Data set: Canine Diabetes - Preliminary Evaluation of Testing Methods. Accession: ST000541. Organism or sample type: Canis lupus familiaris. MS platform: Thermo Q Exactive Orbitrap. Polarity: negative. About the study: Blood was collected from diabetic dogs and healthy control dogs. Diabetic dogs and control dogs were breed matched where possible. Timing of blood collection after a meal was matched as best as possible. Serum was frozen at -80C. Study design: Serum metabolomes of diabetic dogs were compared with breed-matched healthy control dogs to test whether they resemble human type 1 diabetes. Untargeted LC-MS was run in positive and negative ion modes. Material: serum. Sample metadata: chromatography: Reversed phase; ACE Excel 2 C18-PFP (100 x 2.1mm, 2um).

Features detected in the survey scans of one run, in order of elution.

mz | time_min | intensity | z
398.093 | 0.80 | 8.1e4 | -
353.054 | 0.80 | 8.1e4 | -
819.373 | 0.80 | 7.6e4 | -
97.004 | 0.81 | 6.5e5 | -
225.025 | 0.81 | 4.3e5 | -
140.010 | 0.81 | 3.7e5 | -
112.015 | 0.81 | 2.0e5 | -
702.293 | 0.81 | 1.9e5 | 1
468.136 | 0.81 | 1.1e5 | -
208.054 | 0.81 | 9.2e4 | -
220.032 | 0.81 | 8.3e4 | -
936.452 | 0.81 | 7.6e4 | -
214.039 | 0.81 | 1.9e5 | -
153.031 | 0.81 | 1.3e5 | -
585.215 | 0.81 | 1.1e5 | -
148.025 | 0.81 | 1.1e5 | -
173.965 | 0.81 | 7.2e4 | -
157.242 | 0.81 | 7.2e4 | -
136.863 | 0.81 | 8.5e4 | -
387.114 | 0.81 | 7.7e4 | -
88.900 | 0.81 | 7.0e4 | -
248.035 | 0.82 | 7.6e4 | -
174.046 | 0.82 | 5.4e5 | -
176.043 | 0.82 | 3.8e5 | -
235.010 | 0.82 | 3.4e5 | -
130.023 | 0.82 | 1.8e5 | -
310.078 | 0.82 | 1.3e5 | -
228.064 | 0.82 | 1.2e5 | -
315.080 | 0.82 | 1.0e5 | -
632.204 | 0.82 | 8.8e4 | -
240.997 | 0.82 | 7.4e4 | -
184.074 | 0.82 | 3.1e5 | -
202.038 | 0.82 | 1.3e5 | -
140.913 | 0.82 | 7.0e4 | -
175.072 | 0.83 | 1.1e5 | -
310.114 | 0.83 | 8.4e4 | -
297.047 | 0.83 | 8.1e4 | -
165.076 | 0.83 | 7.6e4 | -
189.088 | 0.83 | 2.6e5 | -
194.103 | 0.83 | 2.4e5 | -
186.071 | 0.83 | 1.1e5 | -
387.041 | 0.83 | 7.9e4 | -
157.012 | 0.83 | 4.9e5 | -
84.951 | 0.83 | 2.6e5 | -
253.020 | 0.83 | 1.7e5 | -
131.010 | 0.83 | 1.3e5 | -
152.986 | 0.83 | 1.1e5 | -
189.989 | 0.83 | 9.3e4 | -
202.969 | 0.83 | 7.8e4 | -
338.078 | 0.83 | 7.3e4 | -
369.067 | 0.84 | 4.9e5 | 1
114.020 | 0.84 | 4.3e5 | -
273.120 | 0.84 | 3.4e5 | 1
318.992 | 0.84 | 3.3e5 | -
216.010 | 0.84 | 2.1e5 | -
340.974 | 0.84 | 1.5e5 | -
286.955 | 0.84 | 1.0e5 | -
253.057 | 0.84 | 9.8e4 | -
216.939 | 0.84 | 8.9e4 | -
248.021 | 0.84 | 8.8e4 | -
176.020 | 0.84 | 8.3e4 | -
162.978 | 0.84 | 7.5e4 | -
387.078 | 0.84 | 7.1e4 | -
203.067 | 0.84 | 3.5e5 | -
210.008 | 0.84 | 2.1e5 | -
237.992 | 0.84 | 1.9e5 | -
156.916 | 0.84 | 1.1e5 | -
100.040 | 0.84 | 9.7e4 | -
218.007 | 0.84 | 9.5e4 | -
204.905 | 0.84 | 7.6e4 | -
292.011 | 0.84 | 7.3e4 | -
72.993 | 0.84 | 6.2e5 | -
178.884 | 0.84 | 1.9e5 | -
304.982 | 0.84 | 1.3e5 | -
236.971 | 0.84 | 1.1e5 | -
249.957 | 0.84 | 9.8e4 | -
252.907 | 0.84 | 9.2e4 | -
326.964 | 0.84 | 8.1e4 | -
225.050 | 0.84 | 7.5e4 | -
264.110 | 0.84 | 7.2e4 | -
275.054 | 0.85 | 2.0e5 | -
239.041 | 0.85 | 1.8e5 | -
171.043 | 0.85 | 1.5e5 | -
158.046 | 0.85 | 1.4e5 | -
166.924 | 0.85 | 1.4e5 | -
290.967 | 0.85 | 8.8e4 | -
334.957 | 0.85 | 7.6e4 | -
296.099 | 0.85 | 7.4e4 | -
280.997 | 0.85 | 6.9e4 | -
136.932 | 0.85 | 6.9e4 | -
114.056 | 0.85 | 2.0e5 | -
263.981 | 0.85 | 1.1e5 | -
181.072 | 0.86 | 1.3e5 | -
329.073 | 0.86 | 1.2e5 | -
245.006 | 0.86 | 8.5e4 | -
88.899 | 0.86 | 7.9e4 | -
89.075 | 0.86 | 7.9e4 | -
164.927 | 0.86 | 4.6e5 | -
317.039 | 0.86 | 2.2e5 | -
89.009 | 0.86 | 1.8e5 | -
